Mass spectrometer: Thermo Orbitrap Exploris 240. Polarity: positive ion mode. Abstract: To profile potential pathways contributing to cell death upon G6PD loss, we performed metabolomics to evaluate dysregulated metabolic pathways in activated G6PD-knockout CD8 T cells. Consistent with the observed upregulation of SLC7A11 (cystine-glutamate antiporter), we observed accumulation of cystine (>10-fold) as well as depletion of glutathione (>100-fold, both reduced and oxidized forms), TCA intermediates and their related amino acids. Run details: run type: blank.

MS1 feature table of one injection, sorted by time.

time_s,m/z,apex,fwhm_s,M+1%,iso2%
70,540.412,9.1e3,21,-,-
70,287.149,8.9e3,24,-,-
71,128.143,1.6e4,43,-,-
71,427.389,1.2e4,71,-,-
73,170.154,1.1e4,31,-,-
74,126.128,1.4e4,41,-,-
74,202.072,1.0e4,28,-,-
76,620.404,9.1e3,31,-,-
77,141.138,9.7e3,25,-,-
77,305.157,8.8e3,12,-,-
79,215.164,1.1e4,15,-,-
79,185.153,1.0e4,15,-,-
80,698.255,9.7e3,40,-,-
80,648.464,9.6e3,15,-,-
82,261.242,1.0e4,15,-,-
83,522.342,1.1e4,7,-,-
83,440.358,1.0e4,19,-,-
83,532.351,9.5e3,13,-,-
85,446.949,1.0e4,46,-,-
88,198.112,9.7e3,22,-,-
88,161.107,9.4e3,16,-,-
88,239.142,9.2e3,18,-,-
89,175.123,1.1e4,9,-,-
89,152.143,1.0e4,13,-,-
89,594.400,9.6e3,33,-,-
89,493.975,9.5e3,27,-,-
89,144.065,9.4e3,21,-,-
89,700.853,8.9e3,18,-,-
91,416.861,1.1e4,43,-,-
94,621.878,1.3e4,56,-,-
94,231.159,8.7e3,16,-,-
95,133.105,1.1e4,38,-,-
95,343.154,1.1e4,21,-,-
97,165.112,9.3e3,37,-,-
98,399.250,9.2e3,28,-,-
98,213.138,9.1e3,13,-,-
98,356.352,8.6e3,9,-,-
100,582.839,1.1e4,45,-,-
100,441.330,1.1e4,44,-,-
103,239.141,9.9e3,12,-,-
103,464.373,9.2e3,22,-,-
103,586.453,8.8e3,10,-,-
104,274.201,9.3e3,13,-,-
106,476.890,9.6e3,17,-,-
107,322.910,4.8e4,74,-,-
107,261.131,3.8e4,73,-,-
107,402.884,1.9e4,22,-,-
107,305.157,1.7e4,48,-,-
107,183.078,1.2e4,36,-,-
107,304.899,1.0e4,14,-,-
107,144.065,9.7e3,23,-,-
107,251.032,9.5e3,12,-,-
107,550.217,9.0e3,22,-,-
107,503.865,8.3e3,8,-,-
109,248.258,9.8e3,12,-,-
109,628.901,9.1e3,9,-,-
109,444.894,8.9e3,14,-,-
109,278.903,8.7e3,9,-,-
110,424.924,1.0e4,30,-,-
112,433.284,1.3e4,54,-,-
112,541.941,1.0e4,46,-,-
112,700.852,9.4e3,6,-,-
112,182.081,8.8e3,13,-,-
113,297.202,9.7e3,21,-,-
115,186.215,2.0e4,23,-,-
115,346.946,1.3e4,50,-,-
115,215.164,1.1e4,25,-,-
115,184.133,1.0e4,19,-,-
115,192.167,1.0e4,28,-,-
115,502.349,1.0e4,27,-,-
116,508.319,9.9e4,10,33,-
116,491.292,9.3e4,10,29,-
116,513.274,1.9e4,7,-,-
116,724.509,1.5e4,13,-,-
116,536.350,1.1e4,6,-,-
116,244.932,1.1e4,42,-,-
116,321.914,1.1e4,42,-,-
118,343.154,9.2e3,15,-,-
118,274.201,8.7e3,14,-,-
119,520.355,9.5e4,10,28,-
119,475.297,5.5e4,10,-,-
119,497.279,5.5e4,10,32,-
119,574.402,3.1e4,10,-,-
119,591.405,1.3e4,6,-,-
119,855.587,9.6e3,24,-,-
119,440.358,9.4e3,8,-,-
119,189.070,9.3e3,18,-,-
119,400.361,9.0e3,7,-,-
120,186.226,3.7e4,27,-,-
120,533.350,2.3e4,7,-,-
120,554.442,2.0e4,8,-,-
120,415.325,1.0e4,40,-,-
120,233.175,9.7e3,18,-,-
120,238.191,9.5e3,41,-,-
120,804.605,9.1e3,18,-,-
122,526.411,2.5e4,7,-,-
122,655.316,2.3e4,10,-,-
122,362.209,1.5e4,5,-,-
122,169.986,1.5e4,17,-,-
122,330.264,8.9e3,13,-,-
123,672.343,5.7e4,10,33,-
123,334.178,1.8e4,10,-,-
123,210.028,1.2e4,11,-,-
124,302.151,2.3e4,7,-,-
124,181.997,2.0e4,16,-,-
124,119.129,1.7e4,36,-,-
124,154.986,1.2e4,13,-,-
124,203.183,1.1e4,18,-,-
124,261.242,9.7e3,32,-,-
126,178.986,1.0e5,18,-,-
126,193.002,6.7e4,18,-,-
126,550.217,1.1e4,18,-,-
126,834.616,1.1e4,33,-,-
126,482.369,1.1e4,49,-,-
126,240.144,1.0e4,17,-,-
127,164.970,9.3e4,17,-,-
127,186.216,4.0e4,25,-,-
127,180.982,3.6e4,18,-,-
127,194.997,2.7e4,18,-,-
127,207.017,1.7e4,17,-,-
127,165.991,1.2e4,13,-,-
127,208.934,1.1e4,14,-,-
127,698.255,1.0e4,18,-,-
127,518.974,9.8e3,14,-,-
127,285.094,9.6e3,25,-,-
129,186.952,4.6e4,17,-,-
129,166.966,3.3e4,17,-,-
129,318.170,2.5e4,10,-,-
129,200.968,1.9e4,17,-,-
129,188.948,1.6e4,18,-,-
129,413.266,1.4e4,75,-,-
129,169.002,1.1e4,16,-,-
129,497.969,9.3e3,13,-,-
129,202.072,8.8e3,11,-,-
129,181.122,8.5e3,7,-,-
130,187.219,1.6e4,20,-,-
130,415.325,1.1e4,11,-,-
132,516.368,2.4e4,7,-,-
132,544.399,2.1e4,7,-,-
132,523.966,1.1e4,9,-,-
132,338.884,1.0e4,11,-,-
132,188.128,9.3e3,12,-,-
134,516.208,8.6e4,7,-,-
134,493.422,2.5e4,7,-,-
134,542.426,8.8e3,9,-,-
134,595.881,8.3e3,9,-,-
136,297.202,9.0e3,14,-,-
136,426.884,8.3e3,10,-,-
137,308.185,1.2e4,5,-,-
137,416.249,1.0e4,14,-,-
137,253.175,9.3e3,7,-,-
137,204.093,9.1e3,10,-,-
139,564.359,1.9e4,53,-,-
139,195.118,1.4e4,14,-,-
139,244.932,1.2e4,14,-,-
141,451.376,1.1e5,6,-,-
141,338.266,5.9e4,8,-,-
142,690.354,7.1e4,5,-,-
142,399.358,4.4e4,75,-,-
142,687.323,3.8e4,8,-,-
142,715.354,3.2e4,8,-,-
143,288.180,7.9e4,6,-,-
143,759.414,7.3e4,10,-,-
143,682.291,5.8e4,5,-,-
143,592.373,3.4e4,5,-,-
144,751.336,1.1e5,7,-,-
144,371.327,9.2e4,71,-,-
144,965.297,8.9e4,6,92,81
144,750.352,8.4e4,4,-,-
144,573.912,6.4e4,6,-,-
144,659.345,5.3e4,5,-,-
144,295.972,4.9e4,6,-,-
144,878.283,4.4e4,4,-,-
145,649.304,1.1e5,6,-,-
145,737.357,9.3e4,6,-,-
145,388.342,8.8e4,5,-,-
145,797.533,8.7e4,4,-,-
145,801.554,8.5e4,4,-,-
145,718.362,8.1e4,8,-,-
145,656.297,7.2e4,5,-,-
145,365.266,7.1e4,5,-,-
145,660.309,6.9e4,6,-,-
145,906.485,6.2e4,5,-,-
145,460.294,5.7e4,6,-,-
145,737.503,4.9e4,5,-,-
145,791.406,4.8e4,4,-,-
145,504.320,4.7e4,7,-,-
145,770.557,4.2e4,4,-,-
146,712.471,1.1e5,8,64,-
146,746.321,1.0e5,7,-,-
146,386.327,1.0e5,5,-,-
146,677.264,1.0e5,5,-,-
146,658.293,9.1e4,5,-,-
146,698.286,9.1e4,6,-,-
146,618.225,8.7e4,5,-,-
146,858.483,8.5e4,6,-,-
146,733.325,7.9e4,7,-,-
146,775.409,7.5e4,4,-,-
146,665.300,7.1e4,4,-,-
146,531.408,7.1e4,4,-,-
146,227.685,6.7e4,8,-,-
146,735.341,6.5e4,5,-,-
146,607.392,6.3e4,6,-,-
146,714.281,6.2e4,6,-,-
146,170.122,6.1e4,6,-,-
146,784.537,5.9e4,6,-,-
146,728.260,5.4e4,6,-,-
146,119.129,5.1e4,7,-,-
146,804.265,5.1e4,5,-,-
146,191.128,4.9e4,12,-,-
147,669.222,1.0e5,5,-,-
147,696.270,1.0e5,10,-,-
147,637.304,9.6e4,6,-,-
147,438.467,9.4e4,8,-,-
147,690.283,9.3e4,6,-,-
147,574.431,8.7e4,6,-,-
147,656.227,8.7e4,7,-,-
147,522.525,7.4e4,8,-,-
147,719.273,7.3e4,5,-,-
147,410.436,7.1e4,5,-,-
147,659.288,6.9e4,5,-,-
147,750.523,6.7e4,9,-,-
147,586.440,6.6e4,4,-,-
147,566.440,6.1e4,4,-,-
147,497.541,5.8e4,9,-,-
147,721.291,5.5e4,6,-,-
147,494.493,5.1e4,4,-,-
148,499.334,1.1e5,7,-,-
148,510.536,1.1e5,10,-,-
148,692.417,9.9e4,6,-,-
148,382.404,8.9e4,6,-,-
148,595.203,8.2e4,5,-,-
148,488.395,8.1e4,5,-,-
148,505.447,7.3e4,5,-,-
148,333.352,7.2e4,4,-,-
148,479.444,7.1e4,4,-,-
148,447.347,6.8e4,6,-,-
148,524.540,6.4e4,5,-,-
148,400.342,6.0e4,6,-,-
148,491.444,5.9e4,5,-,-
148,449.338,5.6e4,7,-,-
148,409.404,5.0e4,4,-,-
148,371.316,4.6e4,7,-,-
148,456.441,1.1e5,6,-,-
148,686.359,1.1e5,6,-,-
148,125.132,1.0e5,7,-,-
148,506.530,9.6e4,11,-,-
148,442.354,9.5e4,8,-,-
148,579.619,9.1e4,14,-,-
148,455.421,8.8e4,5,-,-
148,367.357,8.8e4,6,-,-
148,268.300,8.4e4,6,-,-
148,439.426,8.3e4,9,-,-
148,366.323,8.2e4,5,-,-
148,534.561,7.6e4,6,-,-
148,396.384,7.5e4,5,-,-
148,832.242,7.4e4,9,-,-
148,833.242,6.5e4,6,-,-
148,381.300,6.0e4,6,-,-
148,557.387,5.6e4,4,-,-
148,654.369,5.5e4,4,-,-
148,430.426,4.6e4,4,-,-
149,321.240,9.8e4,6,-,-
149,459.332,9.6e4,5,-,-
149,607.650,9.4e4,12,-,-
149,537.536,9.0e4,9,-,-
149,998.760,8.5e4,5,-,-
149,313.274,8.5e4,6,-,-
149,605.323,8.0e4,4,-,-
149,353.342,7.9e4,5,-,-
149,708.294,6.8e4,5,-,-
149,552.583,6.1e4,14,-,-
150,382.368,1.1e5,8,-,-
150,592.327,1.0e5,7,-,-
150,285.242,1.0e5,9,-,-
150,328.321,9.6e4,15,-,-
150,411.395,8.2e4,8,-,-
150,149.045,8.1e4,4,-,-
150,309.279,7.4e4,5,-,-
150,356.316,7.0e4,7,-,-
150,412.379,6.5e4,6,-,-
150,456.405,6.1e4,7,-,-
150,304.300,5.8e4,4,-,-
150,646.375,5.7e4,4,-,-
151,400.379,1.1e5,9,-,-
151,370.368,1.1e5,9,-,-
151,586.338,1.0e5,8,-,-
151,581.635,9.9e4,13,-,-
151,324.217,9.9e4,7,-,-
151,314.269,9.7e4,10,-,-
151,354.337,9.6e4,9,-,-
151,281.247,8.9e4,12,-,-
151,342.300,8.8e4,8,-,-
151,324.326,7.6e4,6,-,-
151,371.400,7.3e4,5,-,-
151,276.268,6.7e4,4,-,-
151,974.774,6.6e4,4,-,-
151,298.081,5.7e4,4,-,-
152,342.337,1.1e5,10,-,-
152,411.431,1.0e5,7,-,-
152,319.186,9.5e4,6,-,-
152,314.305,9.5e4,14,-,-
152,609.594,9.0e4,10,-,-
152,356.363,8.9e4,6,-,-
152,367.238,7.8e4,5,-,-
152,248.237,7.2e4,4,-,-
152,506.267,6.9e4,5,-,-
152,340.321,6.4e4,5,-,-
152,623.646,6.1e4,4,-,-
152,482.382,4.9e4,4,-,-
153,595.614,1.1e5,5,-,-
153,581.598,1.0e5,4,-,-
153,221.153,9.0e4,12,-,-
153,567.583,9.0e4,4,-,-
153,399.251,8.6e4,5,-,-
153,241.216,8.1e4,5,-,-
153,457.222,7.7e4,5,-,-
153,326.306,7.5e4,6,-,-
153,314.233,7.1e4,6,-,-
153,315.337,6.8e4,5,-,-
153,286.238,6.6e4,8,-,-
153,350.291,6.2e4,4,-,-
153,295.227,5.0e4,5,-,-
154,268.263,1.1e5,7,-,-
154,329.353,1.1e5,6,-,-
154,234.221,9.6e4,6,-,-
154,325.225,9.3e4,5,-,-
154,306.300,8.5e4,6,-,-
154,430.225,8.1e4,5,-,-
154,280.263,7.9e4,10,-,-
154,303.289,7.8e4,6,-,-
154,483.452,7.6e4,5,-,-
154,327.337,7.5e4,4,-,-
154,283.227,7.5e4,7,-,-
154,413.196,7.1e4,5,-,-
154,342.348,7.0e4,6,-,-
154,530.348,6.9e4,6,-,-
154,244.227,6.8e4,5,-,-
154,269.211,5.7e4,6,-,-
155,312.290,1.1e5,6,-,-
155,347.316,1.1e5,7,-,-
155,320.316,1.0e5,7,-,-
155,173.078,9.8e4,12,-,-
155,594.630,8.2e4,10,-,-
155,302.196,7.4e4,6,-,-
155,246.221,7.2e4,7,-,-
155,182.154,6.9e4,5,-,-
155,251.164,6.8e4,13,-,-
155,272.222,6.0e4,8,-,-
155,253.216,5.9e4,7,-,-
155,334.332,5.8e4,4,-,-
156,214.216,1.1e5,6,-,-
156,199.169,1.0e5,26,-,-
156,378.358,9.0e4,6,-,-
156,436.400,8.2e4,6,-,-
156,392.374,6.9e4,5,-,-
156,228.232,6.6e4,5,-,-
156,295.190,6.4e4,6,-,-
156,235.133,6.3e4,4,-,-
156,284.258,5.6e4,8,-,-
156,281.211,4.5e4,6,-,-
157,167.143,1.1e5,7,-,-
157,295.260,1.1e5,4,-,-
157,422.385,1.1e5,6,-,-
157,225.148,1.0e5,8,-,-
157,385.343,9.9e4,4,-,-
157,237.149,9.6e4,18,-,-
157,123.117,9.3e4,24,-,-
157,203.139,9.1e4,4,-,-
157,298.274,8.5e4,5,-,-
157,360.286,7.4e4,4,-,-
157,336.325,7.4e4,10,-,-
157,258.170,6.9e4,5,-,-
157,239.200,6.3e4,8,-,-
157,414.322,5.2e4,20,-,-
157,196.154,4.7e4,8,-,-
157,346.223,4.7e4,8,-,-
158,466.411,1.1e5,7,-,-
158,241.180,9.7e4,9,-,-
158,522.171,9.1e4,6,-,-
158,417.321,9.1e4,5,-,-
158,204.175,7.3e4,8,-,-
158,197.117,7.2e4,22,-,-
158,480.427,6.5e4,4,-,-
158,306.228,6.0e4,4,-,-
158,254.248,5.7e4,19,-,-
158,228.159,5.6e4,17,-,-
159,237.185,9.4e4,7,-,-
159,223.169,8.2e4,15,-,-
159,227.164,7.8e4,7,-,-
159,215.128,5.4e4,20,-,-
159,183.149,5.1e4,7,-,-
159,679.483,4.8e4,8,-,-
160,514.291,1.1e5,7,-,-
160,922.750,1.0e5,5,-,-
160,225.185,9.0e4,13,-,-
160,672.526,6.0e4,5,-,-
160,163.075,5.6e4,25,-,-
160,524.453,5.5e4,6,-,-
161,211.613,1.0e5,4,-,-
